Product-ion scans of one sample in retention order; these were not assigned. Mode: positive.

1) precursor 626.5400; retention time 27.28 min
253.2846;177  311.1814;179  318.0542;274  321.7754;251  362.7791;151  365.1712;171  373.4366;410  374.1838;1000  376.2970;217  395.8405;142  408.4491;146  411.1954;117  422.7468;374  461.2002;140  464.1607;385  464.9924;266  477.4158;172  488.7364;160  490.9307;436  515.4705;283  523.2957;334  529.9822;276  542.3932;192  544.6839;315  554.3496;167  555.3260;126  558.3355;282  566.5273;393  571.1770;138  576.4974;125  581.3042;218  590.9471;151  591.4908;284  607.5314;178  608.3253;187  609.2253;337

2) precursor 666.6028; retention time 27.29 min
212.2254;73  236.0882;53  361.0332;68  389.7031;117  428.6770;79  433.3413;54  487.3573;61  499.0025;117  505.0887;41  526.9366;86  528.9995;91  529.6827;56  536.4120;59  538.8348;89  546.4675;132  547.2892;108  554.2427;74  577.4279;179  582.5989;151  594.6454;105  598.7145;165  603.6189;44  606.2757;279  607.2573;1000  608.0963;173  617.1315;80  620.1714;43  620.9159;95  623.4210;93  624.4241;81  625.2909;80  627.8123;48  635.2863;118  647.2459;89  648.2714;335  649.2430;437

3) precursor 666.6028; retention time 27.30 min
265.1995;49  293.1573;62  330.9009;68  373.2460;63  389.2410;43  398.3195;46  413.9160;48  416.2437;61  437.2193;48  439.3506;41  444.3032;41  484.9758;45  487.5286;63  491.4611;85  495.3413;54  501.0948;85  504.8915;52  530.8895;248  566.5374;57  578.6519;87  598.9584;172  599.7966;120  600.3947;52  607.3870;1000  608.4951;170  622.3145;49  625.3807;53  631.2606;89  639.0737;45  649.5148;408  650.2792;94

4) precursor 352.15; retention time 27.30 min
134.9203;155  136.9877;120  155.0947;127  178.0121;171  182.8116;208  184.0097;179  195.1374;162  196.1017;279  215.2563;116  227.1480;173  228.1572;192  228.7518;114  236.2271;141  244.1912;222  251.1693;112  254.1614;125  260.1691;143  265.2449;134  266.2207;185  267.3061;115  270.0908;1000  281.3078;168  291.0628;188  293.2763;267  294.3470;198  296.2036;110  305.2573;124  306.2148;536  310.0809;255  310.9218;944  317.1480;190  324.2052;528  326.0784;117  333.2017;648  334.2484;841  335.1063;472

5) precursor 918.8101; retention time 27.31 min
421.4748;349  508.4327;440  552.4148;166  592.7214;451  598.0540;136  601.6482;754  614.1155;144  618.5090;264  619.5823;529  623.0994;321  634.7727;118  642.4436;144  646.4705;121  654.7156;1000  660.6932;158  661.5355;780  662.7748;127  673.0331;356  714.1736;420  718.5488;488  748.6177;181  763.4140;249  769.7156;727  780.9200;254  782.5278;261  798.4460;130  836.3911;443  836.8971;373  849.6495;322  850.2513;475  858.5471;869  900.9425;145

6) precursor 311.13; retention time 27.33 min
135.0809;57  142.8795;1000  174.9491;45  228.2876;158  242.8625;89  261.2840;51

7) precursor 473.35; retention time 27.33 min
295.1576;293  390.3466;54  413.3457;771  431.1799;1000  431.7137;89  455.3551;103  456.4158;50

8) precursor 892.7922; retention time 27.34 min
480.9499;88  577.0808;151  577.7023;50  601.3979;66  619.5303;150  661.3701;59  756.9413;212  773.1470;71  773.6846;115  823.8334;53  824.6793;64  833.4556;1000  851.1101;86  861.4903;63  865.9314;64  876.1383;75

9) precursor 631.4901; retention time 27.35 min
253.1228;58  319.2693;1000  341.0533;55  343.2022;117  354.9805;47  363.2216;48  375.3141;804  381.3366;40  383.3936;52  409.1669;53  448.3168;47  450.6676;51  453.1495;76  464.4088;85  495.0174;40  511.5904;45  546.9179;64  554.4932;43  555.2959;58  563.4307;69  571.1983;109  573.2560;50  577.4057;44  585.3257;86  593.1445;77  595.6934;154  612.9607;91  613.4854;148  614.0394;45

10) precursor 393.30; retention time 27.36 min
226.1703;93  230.9297;56  249.0588;67  266.2667;59  268.8264;80  281.1250;1000  286.0295;51  287.3081;62  301.3325;45  310.1403;95  324.9441;114  333.0687;59  334.6501;51  343.1414;47  347.2188;79  350.4247;62  351.3756;93  364.8853;93  366.3127;51  375.3283;326  376.2592;60

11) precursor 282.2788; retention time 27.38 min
123.0272;41  135.0426;79  142.0231;51  149.0532;72  151.0317;52  163.1484;85  177.0236;73  184.1215;47  191.1038;45  198.1885;60  226.2209;52  247.2008;936  265.2076;1000

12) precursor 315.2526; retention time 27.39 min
185.0326;178  241.0600;1000  258.9714;125  297.2578;42

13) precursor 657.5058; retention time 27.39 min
303.2871;45  319.2002;1000  339.3236;42  357.1257;56  375.2554;576  397.4366;44  406.3859;71  425.1837;48  432.3282;65  489.2827;48  515.3135;61  517.3991;72  537.6677;72  557.7653;48  560.1846;41  569.0586;44  583.3979;41  589.3400;58  597.0352;70  597.5910;79  599.2683;146  611.5423;54  613.4597;138  614.2771;57  615.2465;63  620.3118;56  621.5713;54  639.4418;231  640.4697;59

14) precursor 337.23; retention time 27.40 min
123.0799;57  132.8889;95  134.9324;70  137.0621;83  146.9664;82  151.0982;63  161.0901;63  170.9677;77  172.8095;69  198.2063;102  217.0370;193  218.2144;74  222.9951;56  231.2197;72  238.2208;70  241.2989;76  243.1479;63  251.2343;80  253.1653;81  255.1946;222  257.2131;85  265.2547;71  266.2494;113  278.3444;107  279.0598;225  285.3283;69  287.3526;168  292.1744;127  294.3295;228  295.1016;335  296.2306;202  307.0688;123  309.3550;83  319.2100;1000  320.2796;197  321.1844;98

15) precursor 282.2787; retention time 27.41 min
94.9138;43  108.9613;40  134.9707;48  136.0252;43  149.0936;68  149.9185;64  151.0681;41  156.0921;40  163.0176;53  164.0920;49  178.0880;65  247.2567;252  248.1802;793  265.1830;308  266.1660;1000

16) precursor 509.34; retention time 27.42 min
185.0916;57  197.0356;1000  253.2068;571  256.1813;62  313.0864;336  324.7715;110  333.3275;41  357.2445;57  372.9335;148  374.2992;66  376.1968;111  381.3353;54  391.0415;86  409.1878;171  423.0343;44  425.4176;40  426.3342;259  427.0960;176  440.9518;599  442.2665;58  448.7417;74  449.5511;236  450.4412;50  453.2694;66  465.0052;43  467.4780;147  468.1431;69  471.3268;125  473.1963;52  477.3694;47  480.2878;74  491.2780;928  493.5580;53

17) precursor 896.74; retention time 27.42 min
319.2357;387  523.7390;61  599.3188;94  613.4899;327  639.4506;1000  729.0033;77  835.6288;146  836.3849;228  855.3890;42  860.3602;118  878.0529;134

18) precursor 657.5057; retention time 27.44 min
289.1839;51  312.1569;46  319.2767;1000  320.3212;161  321.3436;79  333.2893;86  351.4106;57  362.3174;82  365.3093;63  375.2421;771  376.3459;96  407.4838;68  408.3593;83  418.0927;50  443.0498;86  444.7605;43  458.6805;43  487.3251;54  510.4215;45  531.3448;98  542.5590;48  553.3958;44  558.2108;108  574.9350;48  589.7481;43  595.1760;61  598.3082;97  599.5839;81  609.7614;60  615.3018;71  621.8535;63  622.8138;49  627.0567;53  630.2402;112  640.4545;91  641.1537;180

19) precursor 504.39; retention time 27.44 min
210.1148;43  212.0114;65  231.2219;92  247.0809;48  323.2495;72  336.2838;44  368.1842;77  375.7007;171  388.7104;188  399.2653;89  414.4966;57  425.2301;66  429.2123;81  436.2603;70  436.7812;59  439.0406;54  447.2953;90  450.3119;69  451.3357;47  458.2917;41  459.1859;238  459.9903;87  460.7882;60  469.3344;1000  472.0062;55  473.2203;116  477.1537;57  485.4977;134  486.2994;389  487.0858;567  488.3107;135

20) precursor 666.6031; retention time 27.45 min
212.1181;192  255.2265;543  320.9688;280  373.1369;461  381.8715;316  390.0958;185  404.3885;161  415.2552;189  452.6743;194  461.9170;228  473.4619;281  490.3496;222  491.1680;170  507.2356;223  531.8856;173  532.8376;765  535.7463;177  542.1364;196  549.2053;140  551.5051;263  553.3979;164  565.1036;201  598.3557;186  599.8337;196  600.5201;488  601.0697;156  608.1600;787  608.8367;964  609.4296;885  610.1434;337  622.3110;1000  623.0738;263  627.3199;151  640.5760;264  650.3815;988  651.0728;896

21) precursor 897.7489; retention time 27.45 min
319.1130;724  321.2459;273  322.2594;140  387.2310;104  453.4192;84  509.3759;94  560.1207;87  561.1539;110  576.4761;119  593.4155;126  603.5855;241  613.6082;293  614.6561;347  615.5232;189  616.4111;1000  617.5777;95  626.8605;382  628.0297;123  637.6976;145  640.2154;448  641.4950;960  642.5349;735  643.4909;304  680.2541;99  694.3779;91  755.8410;295  762.2024;364  763.4900;162  814.0352;126  819.8708;109  822.0598;185  831.5774;288  833.6933;93  839.4216;385  841.7003;71  881.4736;979

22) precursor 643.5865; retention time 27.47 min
231.1637;72  235.2850;60  291.2146;76  307.2389;89  311.3130;55  324.2351;61  328.0025;51  358.0735;62  365.0619;59  378.8919;64  381.0965;98  390.4187;79  428.9528;59  430.1979;54  439.5343;126  476.7186;71  485.3088;89  491.0491;93  493.3347;83  506.8399;363  511.3065;68  513.3879;148  527.2188;65  531.1652;103  541.1996;122  562.9564;253  575.2439;229  580.3447;64  584.4460;89  597.4115;261  598.1614;128  607.5063;130  613.3506;105  614.3093;70  614.9873;62  625.3335;1000

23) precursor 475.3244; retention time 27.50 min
394.3887;146  414.3568;261  415.3564;144  419.0361;50  431.2057;105  432.2986;332  433.2033;113  456.4062;61  457.3534;1000  458.4217;232

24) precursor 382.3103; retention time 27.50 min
159.0458;173  173.0734;121  255.1790;45  300.2283;1000

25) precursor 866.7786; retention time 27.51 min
253.2180;126  405.3147;46  423.1726;43  438.9503;45  550.5783;44  551.7590;65  570.5528;69  575.6927;147  593.3981;168  674.3187;50  724.7673;80  745.4079;41  752.5964;79  784.4886;108  798.7222;67  802.3965;226  806.4643;1000  838.7028;57  843.6020;74  848.4648;133  849.3106;94  849.9545;44

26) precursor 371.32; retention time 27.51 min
110.9807;110  128.9112;538  146.8814;669  220.1172;52  240.9811;259  258.9225;1000  290.3310;58  303.1042;53  313.2169;54  329.0168;83  329.9192;49  353.1610;136  354.3747;75  355.1124;44

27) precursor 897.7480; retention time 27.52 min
319.1772;407  321.2947;258  322.3896;60  405.1628;49  577.5817;55  599.5460;52  613.4734;155  615.4287;496  640.2080;62  641.4633;1000  642.6788;76  658.3734;43  683.7737;70  762.3685;73  814.5948;103  816.3966;57  830.6188;44  879.6835;62  881.4788;56

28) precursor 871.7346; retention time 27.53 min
294.2982;57  321.3447;625  435.7513;89  546.3479;57  591.1663;55  614.6954;193  615.5654;1000  616.1656;54  675.1956;126  687.5680;63  697.6133;46  741.9829;47  744.7372;55  754.1852;55  761.2867;42  763.4071;114  769.4131;40  792.6497;61  804.7609;41  812.6219;78  814.8108;45  818.9371;85  826.3491;52  835.7219;97  836.3763;72  854.2221;102

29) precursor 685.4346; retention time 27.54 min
267.0166;196  272.8656;182  290.7342;190  305.0349;191  333.1429;575  340.0143;222  357.3778;328  366.0570;194  371.1427;371  375.4365;333  389.3795;431  416.0973;159  431.3917;211  482.5152;224  487.6668;357  501.3907;349  508.3908;560  509.1867;264  513.5820;330  528.3602;376  542.1631;194  548.8076;168  571.2826;169  575.1107;174  589.2623;241  599.6533;382  604.2991;809  604.8211;709  612.4595;297  618.6788;565  622.3291;188  626.6407;441  640.3065;237  642.6498;209  667.0055;180  668.3287;1000

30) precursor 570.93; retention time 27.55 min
292.3232;52  316.8895;1000  318.1094;47  489.2862;43  535.0901;77  552.2865;133  553.0955;147

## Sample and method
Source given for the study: sea water
Acquired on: TSQ Vantage (Thermo Scientific)
Run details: setting: coastal bay, surface water; material: surface seawater; method: reverse phase LC, TSQ Vantage SRM, ESI
Study: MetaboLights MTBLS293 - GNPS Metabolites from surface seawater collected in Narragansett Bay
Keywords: sea water
